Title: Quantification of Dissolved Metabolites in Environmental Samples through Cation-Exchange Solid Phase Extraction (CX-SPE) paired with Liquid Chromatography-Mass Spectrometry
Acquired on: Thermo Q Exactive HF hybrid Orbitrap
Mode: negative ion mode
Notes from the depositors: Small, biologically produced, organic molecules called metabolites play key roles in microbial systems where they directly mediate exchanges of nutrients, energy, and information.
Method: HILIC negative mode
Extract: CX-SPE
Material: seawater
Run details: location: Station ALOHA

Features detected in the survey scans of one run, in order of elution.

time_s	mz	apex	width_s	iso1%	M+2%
3	99.925	6.1e4	4	-	-
6	73.016	2.5e5	5	-	-
6	78.991	1.7e5	4	-	-
6	101.982	6.6e4	4	-	-
6	85.003	4.7e4	10	-	-
8	82.953	1.9e5	3	-	-
8	115.920	1.2e5	4	-	-
8	100.003	8.8e4	11	-	-
8	63.991	6.7e4	9	-	-
8	137.024	5.9e4	14	-	-
8	84.950	5.1e4	6	-	-
9	88.003	2.9e5	6	-	-
9	115.003	2.7e5	12	-	-
9	85.040	2.2e5	33	-	-
9	272.884	2.0e5	6	-	-
9	72.992	1.9e5	15	-	-
9	88.987	1.8e5	6	-	-
9	165.019	1.6e5	7	-	-
9	133.040	1.5e5	3	-	-
9	160.051	1.3e5	3	-	-
9	87.019	1.2e5	6	-	-
9	119.061	1.2e5	3	-	-
9	110.024	1.1e5	33	-	-
9	119.024	9.7e4	6	-	-
9	101.023	9.5e4	45	-	-
9	174.067	8.1e4	3	-	-
9	112.014	7.8e4	13	-	-
9	98.955	7.4e4	6	-	-
9	82.960	7.2e4	10	-	-
9	112.039	7.1e4	8	-	-
9	187.098	6.7e4	27	-	-
9	93.017	4.2e4	15	-	-
10	195.906	2.2e5	7	-	-
10	156.056	9.8e4	4	-	-
10	108.044	5.6e4	16	-	-
10	196.025	5.3e4	11	-	-
10	166.014	4.6e4	12	-	-
10	273.884	4.3e4	4	-	-
10	159.893	4.3e4	6	-	-
11	112.998	2.3e5	20	-	-
12	127.050	1.1e5	31	-	-
12	196.903	6.4e4	8	-	-
13	61.002	1.9e5	3	-	-
13	157.086	4.5e4	14	-	-
13	225.077	4.5e4	13	-	-
14	96.976	3.2e5	9	-	-
15	152.035	4.5e4	14	-	-
17	61.115	1.3e5	12	-	-
17	250.145	5.4e4	50	-	-
18	167.053	1.3e5	15	-	-
18	128.034	1.1e5	51	-	-
18	308.049	5.0e4	11	-	-
19	221.155	5.1e4	17	-	-
20	157.011	6.1e4	30	-	-
21	61.115	1.8e5	6	-	-
21	148.113	1.1e5	17	-	-
21	61.027	8.1e4	19	-	-
21	122.024	5.4e4	43	-	-
22	72.008	2.0e5	50	-	-
22	212.130	1.5e5	17	-	-
22	158.072	1.4e5	24	-	-
22	188.094	1.3e5	16	-	-
22	135.030	1.2e5	6	-	-
22	230.105	1.0e5	10	-	-
22	203.093	9.8e4	11	-	-
22	146.054	9.2e4	23	-	-
22	93.045	8.0e4	9	-	-
22	172.070	7.8e4	20	-	-
22	119.034	7.8e4	11	-	-
22	147.030	7.7e4	14	-	-
22	158.035	7.6e4	13	-	-
22	193.073	7.1e4	16	-	-
22	199.062	7.0e4	10	-	-
22	223.073	7.0e4	8	-	-
22	240.101	6.4e4	9	-	-
22	170.072	5.9e4	28	-	-
22	252.101	5.7e4	22	-	-
22	132.019	5.5e4	9	-	-
22	179.093	5.3e4	11	-	-
22	257.116	5.1e4	27	-	-
22	265.158	5.0e4	29	-	-
22	172.051	4.9e4	12	-	-
22	132.039	4.8e4	6	-	-
22	93.020	4.7e4	10	-	-
22	134.054	4.7e4	11	-	-
22	187.081	4.3e4	12	-	-
23	117.091	1.1e5	45	-	-
23	224.013	1.1e5	23	-	-
23	164.035	5.5e4	77	-	-
23	125.060	5.2e4	7	-	-
23	135.035	5.2e4	16	-	-
23	100.960	5.0e4	31	-	-
24	96.976	3.2e5	10	-	-
24	96.008	2.1e5	54	-	-
24	114.019	1.5e5	28	-	-
24	212.018	1.4e5	21	-	-
24	146.035	1.4e5	9	-	-
24	237.090	1.1e5	8	-	-
24	339.200	1.1e5	72	-	-
24	142.040	1.0e5	21	-	-
24	174.067	9.8e4	13	-	-
24	150.030	8.8e4	6	-	-
24	211.074	7.7e4	26	-	-
24	94.004	7.5e4	5	-	-
24	115.050	6.0e4	33	-	-
24	63.961	5.6e4	10	-	-
24	147.019	5.2e4	25	-	-
24	215.068	5.2e4	21	-	-
24	129.045	4.7e4	15	-	-
24	115.014	4.7e4	18	-	-
24	68.024	4.4e4	4	-	-
24	103.028	4.3e4	21	-	-
25	61.001	2.0e5	4	-	-
25	116.933	1.8e5	65	-	-
25	99.008	4.8e4	8	-	-
25	185.154	4.6e4	50	-	-
26	199.098	5.2e4	50	-	-
27	73.028	2.8e5	140	-	-
27	101.060	1.9e5	56	-	-
27	95.975	1.2e5	86	-	-
27	61.998	9.9e4	72	-	-
27	251.105	5.5e4	22	-	-
27	197.083	5.2e4	41	-	-
27	117.055	5.2e4	66	-	-
28	61.017	1.3e5	9	-	-
29	420.170	5.9e4	45	-	-
30	115.075	1.8e5	66	-	-
30	122.967	1.6e5	77	-	-
31	144.056	3.1e5	16	-	-
31	162.067	3.0e5	16	-	-
31	116.024	2.6e5	15	-	-
31	93.008	2.6e5	6	-	-
31	89.013	2.3e5	16	-	-
31	108.019	2.2e5	9	-	-
31	119.061	2.2e5	7	-	-
31	160.051	1.7e5	12	-	-
31	183.067	1.5e5	8	-	-
31	119.024	1.5e5	11	-	-
31	156.056	1.5e5	28	-	-
31	115.029	1.3e5	4	-	-
31	158.046	1.3e5	21	-	-
31	133.059	1.2e5	17	-	-
31	92.032	1.2e5	8	-	-
31	155.035	1.1e5	5	-	-
31	151.062	9.2e4	18	-	-
31	149.083	9.1e4	27	-	-
31	117.045	8.7e4	29	-	-
31	243.100	7.6e4	30	-	-
31	187.073	6.9e4	12	-	-
31	189.089	6.7e4	42	-	-
31	131.043	6.0e4	20	-	-
31	178.062	5.9e4	47	-	-
31	158.054	5.7e4	18	-	-
31	199.062	5.6e4	23	-	-
31	131.061	4.9e4	30	-	-
31	181.051	4.4e4	15	-	-
32	123.067	3.3e5	6	-	-
32	111.055	3.3e5	43	-	-
32	134.071	2.5e5	15	-	-
32	67.029	2.2e5	12	-	-
32	111.019	1.4e5	14	-	-
32	94.029	1.2e5	23	-	-
32	201.089	8.4e4	30	-	-
32	139.050	7.9e4	41	-	-
32	218.105	7.3e4	8	-	-
32	160.070	4.6e4	23	-	-
32	119.043	4.4e4	10	-	-
33	61.027	6.9e4	9	-	-
33	158.016	4.3e4	17	-	-
34	167.053	1.5e5	11	-	-
34	196.064	1.0e5	26	-	-
34	312.012	7.4e4	75	-	-
34	227.309	6.1e4	4	-	-
34	211.278	5.9e4	9	-	-
35	177.078	3.3e5	26	11	-
35	100.039	2.2e5	85	-	-
35	200.094	1.8e5	18	-	-
35	174.078	1.8e5	23	-	-
35	272.019	1.8e5	77	-	-
35	173.046	1.5e5	35	-	-
35	104.024	1.5e5	10	-	-
35	191.094	1.2e5	12	-	-
35	152.046	9.0e4	12	-	-
35	473.283	8.8e4	25	-	-
35	227.105	8.8e4	22	-	-
35	84.027	8.1e4	39	-	-
35	137.046	8.0e4	29	-	-
35	146.046	8.0e4	14	-	-
35	179.057	7.9e4	15	-	-
35	137.071	7.2e4	12	-	-
35	121.059	5.9e4	26	-	-
35	176.094	5.9e4	24	-	-
35	178.073	5.6e4	27	-	-
35	176.046	5.1e4	14	-	-
35	170.046	5.0e4	8	-	-
35	164.057	4.4e4	24	-	-
35	139.062	4.4e4	12	-	-
35	96.019	4.4e4	17	-	-
36	135.067	2.8e5	29	-	-
36	146.072	2.7e5	34	-	-
36	160.062	1.4e5	16	-	-
36	79.029	1.1e5	12	-	-
36	84.019	9.9e4	23	-	-
36	94.040	9.8e4	9	-	-
36	110.043	9.7e4	14	-	-
36	228.089	9.4e4	19	-	-
36	98.035	8.4e4	11	-	-
36	76.003	6.8e4	9	-	-
36	193.073	6.7e4	15	-	-
36	119.035	6.1e4	9	-	-
36	257.240	5.7e4	52	-	-
36	215.105	5.6e4	23	-	-
36	149.071	5.4e4	9	-	-
36	66.017	5.2e4	15	-	-
36	147.056	5.2e4	23	-	-
36	113.060	5.1e4	40	-	-
36	172.051	4.9e4	10	-	-
36	141.066	4.8e4	9	-	-
36	132.039	4.4e4	10	-	-
37	167.053	1.3e5	8	-	-
38	61.027	7.8e4	22	-	-
38	188.939	6.9e4	77	-	-
38	227.303	6.3e4	5	-	-
38	112.051	5.4e4	14	-	-
38	255.100	5.3e4	29	-	-
38	239.113	5.1e4	73	-	-
38	151.051	4.6e4	41	-	-
39	151.039	4.4e4	44	-	-
40	61.115	1.2e5	7	-	-
42	129.055	7.9e4	81	-	-
42	178.054	5.8e4	44	-	-
43	152.071	5.5e4	72	-	-
43	169.834	4.7e4	57	-	-
43	205.050	4.4e4	23	-	-
44	61.115	1.0e5	5	-	-
44	139.937	6.0e4	20	-	-
44	129.030	4.4e4	23	-	-
44	122.035	2.6e5	11	-	-
44	326.188	4.7e4	38	-	-
44	251.105	4.5e4	8	-	-
45	94.004	6.3e4	22	-	-
45	227.293	5.9e4	8	-	-
47	61.027	6.3e4	11	-	-
47	136.991	6.1e4	66	-	-
47	211.278	4.6e4	18	-	-
47	182.047	4.6e4	32	-	-
48	144.975	7.6e4	11	-	-
50	184.109	8.2e4	60	-	-
53	227.279	5.1e4	6	-	-
56	212.134	5.5e4	7	-	-
58	61.027	5.9e4	9	-	-
58	117.020	4.5e4	8	-	-
62	166.957	7.2e4	58	-	-
64	156.066	7.4e4	48	-	-
64	326.188	4.7e4	27	-	-
65	148.952	1.9e5	496	-	-
65	337.907	1.0e5	62	-	-
65	269.104	5.1e4	23	-	-
66	210.059	3.3e5	21	11	-
66	61.002	1.6e5	8	-	-
66	61.115	1.2e5	12	-	-
66	228.070	4.8e4	25	-	-
66	379.139	4.7e4	7	-	-
67	147.056	6.4e4	21	-	-
67	241.085	5.2e4	20	-	-
67	152.082	4.8e4	6	-	-
67	108.044	4.7e4	43	-	-
67	251.105	4.6e4	12	-	-
68	212.132	9.0e4	39	-	-
68	139.050	6.5e4	25	-	-
68	140.046	6.4e4	10	-	-
68	115.050	6.3e4	10	-	-
68	93.019	4.9e4	6	-	-
69	175.062	3.0e5	7	-	-
69	123.067	2.9e5	7	-	-
69	138.066	2.9e5	7	-	-
69	189.078	2.6e5	20	-	-
69	162.067	2.5e5	19	-	-
69	67.029	2.4e5	7	-	-
69	134.071	2.3e5	7	-	-
69	108.019	2.0e5	7	-	-
69	104.024	1.7e5	4	-	-
69	69.008	1.5e5	7	-	-
69	79.029	1.4e5	8	-	-
69	94.029	1.2e5	9	-	-
69	191.094	1.1e5	7	-	-
69	117.019	1.1e5	9	-	-
69	98.035	9.3e4	17	-	-
69	200.057	7.2e4	7	-	-
69	179.057	7.0e4	26	-	-
69	93.028	7.0e4	10	-	-
69	193.073	7.0e4	16	-	-
69	215.094	6.2e4	18	-	-
69	178.073	5.9e4	15	-	-
69	180.077	5.5e4	8	-	-
69	172.070	5.4e4	33	-	-
69	68.024	4.8e4	7	-	-
69	134.054	4.7e4	19	-	-
69	158.054	4.6e4	24	-	-
70	129.045	4.3e4	15	-	-
71	211.278	5.8e4	18	-	-
71	162.893	4.5e4	57	-	-
72	311.169	2.2e5	127	-	-
72	212.133	8.3e4	7	-	-
72	125.071	6.7e4	17	-	-
72	137.071	5.4e4	13	-	-
72	139.062	4.9e4	22	-	-
73	172.957	2.5e5	75	-	-
73	167.053	1.5e5	32	-	-
73	248.054	1.2e5	89	-	-
73	154.947	1.1e5	55	-	-
73	162.959	5.9e4	29	-	-
73	227.057	4.8e4	9	-	-
73	127.076	4.7e4	41	-	-
73	355.099	1.5e5	73	-	-
73	196.064	1.2e5	52	-	-
73	132.867	8.6e4	48	-	-
73	208.934	8.0e4	21	-	-
73	421.170	5.6e4	22	-	-
73	170.082	4.8e4	12	-	-
74	337.331	8.2e4	14	-	-
74	143.070	7.1e4	49	-	-
74	157.086	7.0e4	22	-	-
74	152.035	6.4e4	18	-	-
74	124.001	4.4e4	10	-	-
75	185.045	7.6e4	18	-	-
75	197.083	7.5e4	16	-	-
75	227.256	6.7e4	6	-	-
75	166.014	5.0e4	20	-	-
76	201.089	6.9e4	27	-	-
76	170.027	4.5e4	16	-	-
77	123.067	3.2e5	4	-	-
77	96.056	3.1e5	11	-	-
77	108.056	3.0e5	10	-	-
77	173.083	3.0e5	9	-	-
77	146.072	2.8e5	10	-	-
77	172.062	2.8e5	11	-	-
77	93.008	2.6e5	9	-	-
77	135.067	2.6e5	10	-	-
77	121.040	2.5e5	5	-	-
77	134.071	2.4e5	10	-	-
77	162.078	2.4e5	5	-	-
77	108.019	2.3e5	4	-	-
77	149.046	2.3e5	9	-	-
77	202.073	2.3e5	9	-	-
77	97.040	2.2e5	5	-	-
77	161.083	2.1e5	10	-	-
77	190.073	1.8e5	11	-	-
77	187.062	1.7e5	31	-	-
77	61.017	1.6e5	5	-	-
77	174.078	1.5e5	19	-	-
77	133.040	1.5e5	9	-	-
77	160.051	1.4e5	10	-	-
77	164.082	1.4e5	9	-	-
77	104.024	1.3e5	23	-	-
77	201.078	1.2e5	14	-	-
77	152.046	1.2e5	4	-	-
77	165.078	1.2e5	17	-	-
77	137.046	1.1e5	8	-	-
77	188.094	1.1e5	15	-	-
77	122.071	9.6e4	17	-	-
77	135.030	9.3e4	8	-	-
77	149.083	8.8e4	20	-	-
77	191.057	8.7e4	7	-	-
77	138.030	8.2e4	9	-	-
77	134.864	7.6e4	18	-	-
77	146.046	7.2e4	14	-	-
77	255.100	6.9e4	8	-	-
77	379.138	6.7e4	10	-	-
77	112.039	6.5e4	26	-	-
77	203.057	6.0e4	6	-	-
77	180.077	5.9e4	8	-	-
77	199.062	5.9e4	17	-	-
77	226.074	5.6e4	23	-	-
77	254.104	4.4e4	16	-	-
77	168.030	4.3e4	7	-	-
78	116.024	2.6e5	9	-	-
78	198.078	2.5e5	9	-	-
78	225.089	1.6e5	10	-	-
78	146.035	1.4e5	23	-	-
78	216.089	1.3e5	10	-	-
78	156.056	1.2e5	10	-	-
78	188.057	1.1e5	8	-	-
78	204.089	1.1e5	8	-	-
78	230.105	1.0e5	8	-	-
78	169.052	1.0e5	25	-	-
78	84.019	9.6e4	15	-	-
78	120.019	8.6e4	25	-	-
78	237.089	7.6e4	9	-	-
78	229.084	6.7e4	8	-	-
78	117.020	6.7e4	6	-	-
78	211.074	6.6e4	28	-	-
78	147.031	6.6e4	8	-	-
78	205.073	6.4e4	8	-	-
78	227.251	6.2e4	4	-	-
78	223.074	6.0e4	23	-	-
78	215.105	5.6e4	15	-	-
78	214.109	5.3e4	5	-	-
78	182.047	5.1e4	8	-	-
78	170.046	4.9e4	24	-	-
